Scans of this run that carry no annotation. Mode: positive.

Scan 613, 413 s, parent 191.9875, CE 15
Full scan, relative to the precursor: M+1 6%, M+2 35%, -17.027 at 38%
strong (>30%): 105.0697 109.9688 121.1008 135.0433 154.0674 165.0672 167.0595 167.0754 176.0835 178.0762

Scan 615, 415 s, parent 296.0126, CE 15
strong (>30%): 109.1009 119.0853 121.9537 123.0325 133.0984 142.0757 150.9410 191.9307 213.1631 253.1276

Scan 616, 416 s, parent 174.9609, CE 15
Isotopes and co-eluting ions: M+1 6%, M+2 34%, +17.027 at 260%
strong (>30%): 118.0608 121.9835 129.0620 131.0836 136.0208 145.0679 152.0625 164.0385

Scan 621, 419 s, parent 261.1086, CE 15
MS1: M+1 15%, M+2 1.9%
strong (>30%): 112.0191 114.9074 117.0682 135.0456 151.9226 165.0216 209.1161 210.1219 223.1303 232.1075

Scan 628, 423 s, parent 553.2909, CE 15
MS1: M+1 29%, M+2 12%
strong (>30%): 310.0157 319.9746 511.2174 511.2298 512.2231 512.2335 553.2958
medium (5-30%): 188.0672 453.1273 514.2179

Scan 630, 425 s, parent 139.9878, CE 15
strong (>30%): 100.0678 100.9583 102.1024 112.0993 114.0430 116.9646 117.8532 128.8351 128.9436 132.1467

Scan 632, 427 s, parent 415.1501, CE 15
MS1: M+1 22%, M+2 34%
strong (>30%): 142.0224 142.9370 144.9322 147.1191 157.0996 221.1336 241.0500 253.1941 282.1072 377.7323

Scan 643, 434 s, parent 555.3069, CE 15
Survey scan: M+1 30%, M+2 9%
strong (>30%): 142.9423 161.1293 189.1659 213.0561 365.2029 383.2153 509.2342 555.3062
medium (5-30%): 199.0531 533.4858

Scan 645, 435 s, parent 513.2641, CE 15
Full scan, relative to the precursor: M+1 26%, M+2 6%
strong (>30%): 120.0808 130.0861 142.9368 245.1197 267.2062 322.8332 341.1670 391.0836 405.0259 452.0936

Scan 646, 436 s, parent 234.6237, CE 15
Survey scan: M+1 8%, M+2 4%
strong (>30%): 132.9052 133.9105 136.0857 150.9140 156.8967 167.1180 175.0444 175.0790 191.0198 193.0997

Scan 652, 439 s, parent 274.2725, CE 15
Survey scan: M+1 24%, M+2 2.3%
strong (>30%): 145.0478 151.9192 156.0460 176.1020 190.9332 201.0458 214.1665 230.2501 256.2111 258.1454

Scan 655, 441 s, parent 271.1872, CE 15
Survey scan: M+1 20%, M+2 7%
strong (>30%): 271.1839 271.1898
medium (5-30%): 107.0474 117.8401 121.1040 165.0674 188.0583 194.0126 196.1029 252.8255

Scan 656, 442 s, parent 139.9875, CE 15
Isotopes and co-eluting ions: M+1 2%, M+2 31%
strong (>30%): 115.2261 122.0357

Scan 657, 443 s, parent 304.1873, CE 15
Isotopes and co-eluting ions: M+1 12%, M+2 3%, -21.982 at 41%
strong (>30%): 105.0687 107.9300 121.0308 129.0733 156.8907 178.0027 178.0734 190.8681 251.0598 301.1463

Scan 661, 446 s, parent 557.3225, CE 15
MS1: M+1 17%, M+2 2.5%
strong (>30%): 218.9001 438.2930 439.3071 441.1971 557.3217
medium (5-30%): 168.9849 335.2209 385.2322 425.1749 454.1346

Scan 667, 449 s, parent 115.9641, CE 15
strong (>30%): 115.0535 115.8204

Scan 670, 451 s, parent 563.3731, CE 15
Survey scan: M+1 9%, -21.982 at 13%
strong (>30%): 563.3759
medium (5-30%): 260.8998 282.0992 329.1660 329.7047 345.2000 383.9243 390.2371 426.1279 479.1943

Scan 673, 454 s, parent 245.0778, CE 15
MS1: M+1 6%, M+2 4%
strong (>30%): 103.0877 116.0603 131.0842 132.1333 143.1728 148.1105 184.2058 192.8537 231.0772 235.1816

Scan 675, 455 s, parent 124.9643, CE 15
strong (>30%): 109.0518

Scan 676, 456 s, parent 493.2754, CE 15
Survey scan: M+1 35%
strong (>30%): 493.2732
medium (5-30%): 184.0756 198.1055 265.8073 292.8617 340.0421 435.2649 437.2733 440.1528 476.2690

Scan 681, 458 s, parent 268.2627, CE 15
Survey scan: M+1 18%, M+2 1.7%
strong (>30%): 135.0454 161.0293 180.0804 181.1279 209.1141 241.1339
medium (5-30%): 139.0383 165.0523 198.0848 256.2278

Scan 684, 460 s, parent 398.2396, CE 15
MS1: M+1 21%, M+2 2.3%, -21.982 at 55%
strong (>30%): 398.2396

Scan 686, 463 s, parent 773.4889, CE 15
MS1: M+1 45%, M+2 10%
strong (>30%): 140.9679 184.0710 398.2345 399.2334 427.2093 451.2310 552.6680 640.1884 708.7689 745.8160

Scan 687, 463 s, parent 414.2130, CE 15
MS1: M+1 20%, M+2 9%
strong (>30%): 119.0817 145.0977 183.0553 275.9941 297.1530 318.6562 332.7481 361.2068 396.2171 402.2959

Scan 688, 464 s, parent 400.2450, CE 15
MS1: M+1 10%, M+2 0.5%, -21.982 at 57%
strong (>30%): 132.9955 155.0127 209.0507 219.1716 232.8498 253.8995 307.0443 358.1479 374.9855
medium (5-30%): 126.9799

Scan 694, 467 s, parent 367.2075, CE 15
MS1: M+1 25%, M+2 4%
strong (>30%): 141.1285 148.0161 154.0866 165.8749 173.0609 199.1290 246.0710 269.1064 276.1000 299.1795

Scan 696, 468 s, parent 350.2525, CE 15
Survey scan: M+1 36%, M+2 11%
strong (>30%): 115.0931 201.2089 254.1185 258.0403 260.9412 261.2476 299.8784 300.7252 311.1521 322.2645

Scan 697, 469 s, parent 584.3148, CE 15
strong (>30%): 584.3118
medium (5-30%): 201.7808 242.1234 304.0823 435.5269 473.3619 502.2213 518.1581 535.8785 548.1931

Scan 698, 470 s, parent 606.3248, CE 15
strong (>30%): 450.8408 540.2888 606.3203
medium (5-30%): 245.8511 486.6774 525.1714 541.3096 551.2100 556.2543 566.7313

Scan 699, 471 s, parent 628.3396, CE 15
strong (>30%): 628.3365
medium (5-30%): 229.1049 395.0609 403.6826 441.2336 486.2908 543.1172 549.8300 572.8066 618.3041

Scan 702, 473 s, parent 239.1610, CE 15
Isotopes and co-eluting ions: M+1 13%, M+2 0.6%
strong (>30%): 104.8772 121.0823 150.8219 171.9277 175.8710 185.9393 198.0486 207.1135 209.8986 233.1834

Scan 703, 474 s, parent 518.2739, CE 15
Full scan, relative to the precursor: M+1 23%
strong (>30%): 518.2678
medium (5-30%): 205.0560 244.0752 315.6944 409.7811 428.1046 438.1537 473.0076 480.2430 495.5898

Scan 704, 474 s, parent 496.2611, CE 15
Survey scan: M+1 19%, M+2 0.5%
strong (>30%): 496.2592
medium (5-30%): 149.0952 184.0737 189.1659 288.1150 301.9494 329.3877 428.0744 428.8780 451.0328

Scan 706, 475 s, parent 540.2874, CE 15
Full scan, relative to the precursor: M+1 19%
strong (>30%): 132.1002 136.0416 261.8908 341.1149 401.1785 415.7775 433.6844 474.2463 540.2918
medium (5-30%): 421.0222

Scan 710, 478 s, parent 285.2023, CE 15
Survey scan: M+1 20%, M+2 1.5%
strong (>30%): 285.2047
medium (5-30%): 115.9639 139.8882 142.1725 157.8904 159.8612 177.8575 214.1566 242.1007 245.8717

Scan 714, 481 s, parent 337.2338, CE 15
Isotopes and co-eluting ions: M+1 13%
strong (>30%): 104.0509 108.9613 177.0864 191.0385 229.0125 235.0191 245.1085 283.1284 317.0359 333.7977

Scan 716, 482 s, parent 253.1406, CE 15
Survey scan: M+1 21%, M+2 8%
strong (>30%): 115.0538 115.9640 147.1147 165.1083 174.8632 175.0591 175.1494 184.1231 213.0425 225.0953

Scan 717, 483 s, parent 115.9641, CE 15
strong (>30%): 112.3772

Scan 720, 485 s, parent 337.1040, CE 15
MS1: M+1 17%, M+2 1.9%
strong (>30%): 119.0863 140.8491 233.1484 235.9200 236.0880 259.1547 271.0608 280.0797 321.2607 326.8513

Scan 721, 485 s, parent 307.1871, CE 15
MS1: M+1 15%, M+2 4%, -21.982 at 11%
strong (>30%): 192.0614 197.1329 200.9285 209.8734 210.8815 225.8649 241.1923 248.0871 253.1004 272.0401

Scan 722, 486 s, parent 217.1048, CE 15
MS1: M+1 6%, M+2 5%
strong (>30%): 105.0721 135.0758 143.0724 156.0947 159.0224 160.0368 174.1062 199.0923 203.0861

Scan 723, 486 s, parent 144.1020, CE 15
strong (>30%): 144.1021

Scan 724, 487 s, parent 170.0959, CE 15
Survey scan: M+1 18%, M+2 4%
strong (>30%): 100.9567 111.1020 117.0591 126.1307 132.0532 142.0639 145.1020 153.0662 170.0947

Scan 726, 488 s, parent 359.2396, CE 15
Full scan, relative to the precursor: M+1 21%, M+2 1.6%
strong (>30%): 359.2399
weak (<5%): 134.8914 160.1168 231.2580 239.8446 272.7546 295.1212 298.7946 301.9004 328.3232

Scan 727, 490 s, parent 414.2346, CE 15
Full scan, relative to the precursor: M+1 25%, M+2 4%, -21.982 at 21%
strong (>30%): 414.2335
medium (5-30%): 249.1055 382.2952 396.2245
weak (<5%): 178.0836 220.0982 232.0204 313.1411 329.1581 376.0563

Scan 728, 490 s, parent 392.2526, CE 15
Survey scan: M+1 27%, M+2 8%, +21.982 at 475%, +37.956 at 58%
strong (>30%): 112.9901 281.1139 308.1927 311.1907 321.1177 327.1972

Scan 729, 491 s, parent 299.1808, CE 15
strong (>30%): 181.0636 196.0785 256.2000 258.1810 281.0558
medium (5-30%): 120.0118 172.0861 205.1021 259.1725 269.9708

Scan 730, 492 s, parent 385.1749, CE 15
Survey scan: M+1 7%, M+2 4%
strong (>30%): 122.0606 135.1141 181.1077 219.0587 226.7397 282.2708 285.1284 298.8465 339.2696 385.1722

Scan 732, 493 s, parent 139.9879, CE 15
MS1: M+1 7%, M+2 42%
strong (>30%): 100.9570 112.0692 120.0617 122.0840 124.0675 126.1429 127.8592 130.0709 137.0465 137.1694

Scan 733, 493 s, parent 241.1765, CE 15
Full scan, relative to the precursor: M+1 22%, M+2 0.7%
strong (>30%): 123.8952 155.9532 161.0114 161.9683 176.1165 237.8777 241.1756

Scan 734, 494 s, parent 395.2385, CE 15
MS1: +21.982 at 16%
strong (>30%): 147.0529 191.0816 271.0052 395.2403
medium (5-30%): 190.8863 238.0263 292.8441 314.8599 357.1473 366.0811

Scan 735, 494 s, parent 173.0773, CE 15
strong (>30%): 133.0632 134.0698 149.0271 157.0955 158.0949
medium (5-30%): 133.0595

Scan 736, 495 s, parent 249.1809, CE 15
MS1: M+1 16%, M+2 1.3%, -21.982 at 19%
strong (>30%): 122.9504 128.0607 132.0793 132.9028 177.0698 179.0838 190.1646 194.0726 205.1034 226.1591

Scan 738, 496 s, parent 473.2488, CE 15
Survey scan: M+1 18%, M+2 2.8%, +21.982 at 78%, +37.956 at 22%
strong (>30%): 255.8474
medium (5-30%): 154.8438 238.9967 271.1488 334.1013 336.8360 343.3809 375.4084 439.4487 447.0176

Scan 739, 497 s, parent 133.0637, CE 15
strong (>30%): 103.0524 105.0461 117.9607 125.9671

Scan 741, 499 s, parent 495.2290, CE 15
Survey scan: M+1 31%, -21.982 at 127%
strong (>30%): 195.9354 204.0256 290.2244 310.0466 323.0646 327.1075 342.7453 371.2194 376.7110 439.6584

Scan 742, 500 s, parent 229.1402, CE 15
strong (>30%): 124.0869 132.0526 146.0684 148.0855 176.1073 212.1401

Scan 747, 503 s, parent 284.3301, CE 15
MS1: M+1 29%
strong (>30%): 210.8039 215.8918 284.3306
medium (5-30%): 128.1084 146.1080 155.0717 167.0843 244.1469 255.0790 268.1497

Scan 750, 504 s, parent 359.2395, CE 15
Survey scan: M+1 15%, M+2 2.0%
strong (>30%): 359.2403
medium (5-30%): 104.1178 106.1230 194.1295 229.9825 235.1621 237.8278 258.2130 289.3445 356.0541

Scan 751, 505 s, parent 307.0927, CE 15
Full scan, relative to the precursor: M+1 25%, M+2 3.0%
strong (>30%): 115.0947 128.9767 134.0625 164.0932 170.0975 188.8863 204.0444 204.8460 258.1569 285.8735

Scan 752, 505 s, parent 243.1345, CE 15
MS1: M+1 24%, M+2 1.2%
strong (>30%): 116.0614 157.1012 159.1147 166.1223 167.0870 171.9743 199.1205 203.1275 241.0875

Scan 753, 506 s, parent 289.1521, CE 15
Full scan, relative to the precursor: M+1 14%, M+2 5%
strong (>30%): 139.9601 140.9579 145.0083 150.1052 157.0561 159.1076 183.0782 232.1069 233.0886 267.0585

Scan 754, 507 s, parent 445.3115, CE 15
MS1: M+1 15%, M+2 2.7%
strong (>30%): 445.3131
medium (5-30%): 179.1371 247.7775 262.2621 317.2205 361.8469 403.0253 425.8856 427.8860 439.3148

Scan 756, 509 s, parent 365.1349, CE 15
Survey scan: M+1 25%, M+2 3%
strong (>30%): 365.1372
medium (5-30%): 163.0310 173.0551 173.8308 244.7742 259.1299 302.7964 303.8938 318.3718 354.8635

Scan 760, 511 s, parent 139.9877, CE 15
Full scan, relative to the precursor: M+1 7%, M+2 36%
strong (>30%): 100.9596

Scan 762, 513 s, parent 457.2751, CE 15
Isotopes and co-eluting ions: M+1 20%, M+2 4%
strong (>30%): 457.2751
weak (<5%): 313.1592 313.1665

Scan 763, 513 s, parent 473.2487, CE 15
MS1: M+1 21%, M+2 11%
strong (>30%): 131.0899 169.1471 290.8763 349.2373 352.9338 393.1176 407.1134 447.7972 449.8677 473.2527

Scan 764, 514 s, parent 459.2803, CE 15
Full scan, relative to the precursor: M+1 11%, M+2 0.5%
strong (>30%): 116.0862 171.1467 184.8919 261.1074 272.8834 283.2671 459.2821
medium (5-30%): 105.0273 288.8379 442.6642

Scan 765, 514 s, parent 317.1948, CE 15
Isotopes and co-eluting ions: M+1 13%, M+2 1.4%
strong (>30%): 144.0862 147.0941 174.8598 275.0722 275.1690 284.2033
medium (5-30%): 120.0821 136.9898 144.0784 180.9572

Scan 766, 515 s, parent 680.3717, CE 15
strong (>30%): 243.0893 361.0589 365.1346 368.8146 401.1562 492.9469 640.3428 659.3835 664.9628 680.3689

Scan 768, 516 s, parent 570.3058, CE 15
strong (>30%): 570.3060
medium (5-30%): 275.0065 481.1056 568.5554
weak (<5%): 150.0172 199.1415 234.2500 288.1495 534.8505 551.0616

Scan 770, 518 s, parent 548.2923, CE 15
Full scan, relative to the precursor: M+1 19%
strong (>30%): 184.8853 363.1784 481.6913 536.2156 548.2910
medium (5-30%): 149.0458 185.9813 199.9069 287.0979 418.3260

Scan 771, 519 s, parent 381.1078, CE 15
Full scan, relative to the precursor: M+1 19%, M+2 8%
strong (>30%): 121.0296 143.0910 145.0969 154.0770 275.8935 283.2633 299.2705 306.2868 324.3259 338.1201

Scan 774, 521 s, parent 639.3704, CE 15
strong (>30%): 639.3712
weak (<5%): 424.4292 451.2294 546.6837 606.6911 610.3417 611.0269 616.3096 616.6778 627.3182

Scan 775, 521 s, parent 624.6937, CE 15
strong (>30%): 624.6952
weak (<5%): 313.1384 485.7622 495.2556 507.2755 581.3401 582.6455 605.3569 614.6174 617.5479

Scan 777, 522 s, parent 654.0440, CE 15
strong (>30%): 630.6904 654.0430
medium (5-30%): 245.1880 271.1505 392.2156 512.2686 522.2586 586.3514 610.0151 625.3602

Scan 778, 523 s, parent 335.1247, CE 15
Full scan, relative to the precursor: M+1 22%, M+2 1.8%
strong (>30%): 129.9812 174.0873 192.0899 197.2408 233.1719 234.8367 275.1529 280.0996 335.1247
medium (5-30%): 274.1566

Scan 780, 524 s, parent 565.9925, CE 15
strong (>30%): 565.9921
weak (<5%): 232.1516 303.7341 317.3263 372.8659 389.0206 434.9287 463.2508 487.6620 529.2866

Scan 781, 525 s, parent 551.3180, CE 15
strong (>30%): 551.3192
weak (<5%): 340.1686 419.2230 434.0628 456.5159 463.2543 478.9877 507.9642 531.7505 538.6094

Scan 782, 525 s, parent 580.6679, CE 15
strong (>30%): 580.6688
medium (5-30%): 186.9102 243.1942 363.1776 436.2510 463.2507 536.6464 536.9655 536.9774 573.9506

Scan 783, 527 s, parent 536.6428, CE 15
strong (>30%): 419.2267 536.6423
medium (5-30%): 182.8944 351.1514 375.2557 406.7936 420.3587 443.2399 454.4091 466.3699

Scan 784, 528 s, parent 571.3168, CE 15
strong (>30%): 191.1056 213.1529 277.2112 301.1417 331.2282 337.0447 391.2026 519.2749 551.6599 571.3140

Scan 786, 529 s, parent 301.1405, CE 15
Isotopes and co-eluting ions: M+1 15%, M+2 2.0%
strong (>30%): 120.8722 157.0557 158.7997 159.0292 162.0896 195.9319 254.9987 279.3411 286.9284 301.1396

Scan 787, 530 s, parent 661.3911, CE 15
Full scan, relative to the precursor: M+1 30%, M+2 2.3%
strong (>30%): 661.3932
weak (<5%): 352.9067 434.0732 441.3882 560.9695 598.8264 618.3722 631.7217 633.9805 643.8634

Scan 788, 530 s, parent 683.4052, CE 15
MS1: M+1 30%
strong (>30%): 683.4052
weak (<5%): 121.9022 417.4011 560.7025 573.3486 573.8090 596.2559 612.8646 643.5439 665.8647

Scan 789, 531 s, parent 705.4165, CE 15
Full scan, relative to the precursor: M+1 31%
strong (>30%): 705.4185
medium (5-30%): 673.3256
weak (<5%): 115.0096 134.9489 184.8889 471.2448 530.7863 655.6458 666.0224 686.5311

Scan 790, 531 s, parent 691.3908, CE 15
strong (>30%): 691.3990
medium (5-30%): 272.9962 334.6968 450.7159 494.1736 547.4479 608.9960 625.9357 660.3326 661.3906

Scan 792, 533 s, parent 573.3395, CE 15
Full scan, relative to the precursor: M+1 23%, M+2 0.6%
strong (>30%): 573.3397
medium (5-30%): 507.7982
weak (<5%): 161.0999 221.9910 396.9148 522.7025 534.9365 546.1679 565.1638 567.6970

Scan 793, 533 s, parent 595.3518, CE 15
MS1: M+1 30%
strong (>30%): 595.3502
medium (5-30%): 508.7495 539.8021
weak (<5%): 219.1242 349.7908 399.1945 455.2441 458.5305 507.7109 587.5707

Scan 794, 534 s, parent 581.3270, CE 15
strong (>30%): 311.2927 581.3276
medium (5-30%): 135.0438 186.0915 309.1859 338.9611 339.0832 551.3336 552.3521 558.9828

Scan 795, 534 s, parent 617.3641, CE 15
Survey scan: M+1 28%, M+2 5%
strong (>30%): 617.3666
medium (5-30%): 207.0176 436.6754
weak (<5%): 287.1050 300.8225 395.8827 452.3419 495.5461 518.5615 523.8398

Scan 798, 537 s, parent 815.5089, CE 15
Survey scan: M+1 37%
strong (>30%): 815.5099
weak (<5%): 283.1107 339.9589 417.7719 442.8570 473.0672 551.3093 729.3898 731.3999 757.7604

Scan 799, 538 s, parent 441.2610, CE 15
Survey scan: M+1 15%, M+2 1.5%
strong (>30%): 441.2623
medium (5-30%): 117.1058 143.0621 328.1833 347.1962 347.2143 391.0743 408.3805 412.3261 426.7667

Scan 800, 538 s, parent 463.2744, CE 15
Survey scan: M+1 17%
strong (>30%): 109.1025 186.9121 199.9986 227.1274 295.1488 342.7223 379.2116 385.2965 414.9063 428.2943

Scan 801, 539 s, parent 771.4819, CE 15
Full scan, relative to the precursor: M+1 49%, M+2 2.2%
strong (>30%): 771.4830
weak (<5%): 199.0900 213.1074 331.1699 375.1967 426.8324 653.2808 685.3754 687.5719 736.6940

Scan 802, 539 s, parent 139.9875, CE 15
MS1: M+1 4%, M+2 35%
strong (>30%): 121.5423

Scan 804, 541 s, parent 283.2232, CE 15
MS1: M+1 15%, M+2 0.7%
strong (>30%): 104.1421 114.0667 134.0958 189.9169 208.8281 214.8552 220.0450 273.1278 276.1794 283.2201

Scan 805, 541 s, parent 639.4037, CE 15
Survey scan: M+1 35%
strong (>30%): 639.4030
weak (<5%): 288.1521 345.9164 513.2667 553.2886 553.2981 554.2921 567.3079 591.5237 598.8439

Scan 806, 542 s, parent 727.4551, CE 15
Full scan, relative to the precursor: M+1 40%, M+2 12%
strong (>30%): 727.4468 727.4655
medium (5-30%): 184.8849 199.2570 337.1057 537.6315 595.2669 595.3439 619.0364 683.4024

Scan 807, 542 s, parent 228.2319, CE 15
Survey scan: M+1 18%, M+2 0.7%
strong (>30%): 102.9537 120.0880 135.0959 143.0889 160.0899 185.1058 187.1064 189.1151 200.0645 228.2324

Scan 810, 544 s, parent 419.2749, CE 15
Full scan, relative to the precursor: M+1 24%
strong (>30%): 419.2729
medium (5-30%): 386.4672
weak (<5%): 207.9768 289.1789 293.1334 300.6747 315.3077 341.7119 345.9108 416.4791

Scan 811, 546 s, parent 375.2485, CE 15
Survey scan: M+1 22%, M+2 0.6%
strong (>30%): 375.2489
medium (5-30%): 130.0650 155.1072 164.0694 174.9979 184.9116 190.9838 228.8034 293.1819 318.2623

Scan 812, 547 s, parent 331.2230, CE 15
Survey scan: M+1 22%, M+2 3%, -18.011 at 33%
strong (>30%): 106.0645 107.0593 177.0151 177.0979 228.0409 238.1123 289.1279 289.1789 331.2198 331.2264

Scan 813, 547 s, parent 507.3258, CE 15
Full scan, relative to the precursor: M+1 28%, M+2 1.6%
strong (>30%): 507.3258
medium (5-30%): 184.8890 381.1890 427.1871
weak (<5%): 292.8954 355.1426 365.8083 449.0608 453.2868 457.2721

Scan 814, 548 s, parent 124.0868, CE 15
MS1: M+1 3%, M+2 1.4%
strong (>30%): 124.0867

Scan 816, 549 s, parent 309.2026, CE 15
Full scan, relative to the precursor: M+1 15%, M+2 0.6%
strong (>30%): 126.9283 128.0078 132.9623 137.9004 192.0535 239.0030 253.8644 260.9602 269.2139 309.2041

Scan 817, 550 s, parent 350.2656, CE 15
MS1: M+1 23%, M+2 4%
strong (>30%): 304.2650 309.2004 309.2166 335.1156
medium (5-30%): 115.0947 200.8601 218.0311 304.2559 332.2212 350.2662

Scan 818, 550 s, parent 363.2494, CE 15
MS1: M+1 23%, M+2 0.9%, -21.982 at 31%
strong (>30%): 167.0771 184.8894 210.1265 291.1745
medium (5-30%): 124.0400 164.8957 170.9625 209.0397 224.0307 243.1036

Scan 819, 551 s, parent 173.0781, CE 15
strong (>30%): 131.0719 132.0533 132.0813 133.0986 134.0719 134.1031 144.0808 145.0909 157.0415 158.0837

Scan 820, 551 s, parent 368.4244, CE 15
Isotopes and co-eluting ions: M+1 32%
strong (>30%): 268.2576 329.2033 344.2654 368.4259
medium (5-30%): 120.0882 123.1186 203.1756 262.2534 324.3237 342.1789

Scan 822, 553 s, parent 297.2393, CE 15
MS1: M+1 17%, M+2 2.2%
strong (>30%): 137.0796 216.1918 238.1207 297.2400
medium (5-30%): 136.0709 140.8953 200.1080 204.1387 234.0641 245.8785

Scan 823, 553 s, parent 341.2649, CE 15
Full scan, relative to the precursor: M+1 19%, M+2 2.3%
strong (>30%): 341.2652
medium (5-30%): 215.1127
weak (<5%): 225.1098 242.7549 250.0477 273.1694 301.0735 304.2385 315.9624 322.0046

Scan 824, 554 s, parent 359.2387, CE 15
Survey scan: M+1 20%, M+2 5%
strong (>30%): 359.2395
medium (5-30%): 153.0654 194.0842 219.0432 221.2831 227.1243 254.1798 255.1137 305.2701 326.9547

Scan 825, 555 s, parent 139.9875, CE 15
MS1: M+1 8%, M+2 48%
strong (>30%): 128.0603

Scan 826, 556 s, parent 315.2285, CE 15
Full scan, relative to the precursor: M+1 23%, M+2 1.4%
strong (>30%): 129.9587 134.9050 146.0930 186.1044 187.8965 202.1259 202.1622 215.0688 260.1983 303.1335

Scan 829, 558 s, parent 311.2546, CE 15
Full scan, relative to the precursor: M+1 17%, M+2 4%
strong (>30%): 184.8860 211.1226 221.1266 240.1142 267.0023 276.9893 311.2564
medium (5-30%): 149.0223 253.0722 255.1320

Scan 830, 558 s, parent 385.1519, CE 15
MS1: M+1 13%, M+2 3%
strong (>30%): 134.9490 174.0890 184.8864 241.1923 245.0430 258.1466 297.2776 302.8777 314.0654 343.1546

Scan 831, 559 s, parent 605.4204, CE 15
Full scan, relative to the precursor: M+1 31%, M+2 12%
strong (>30%): 200.8622 527.8644 605.4221
medium (5-30%): 184.8898 328.9122 442.3246 461.0923 484.9929 509.3629 561.7387

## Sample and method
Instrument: Waters SYNAPT G2-S
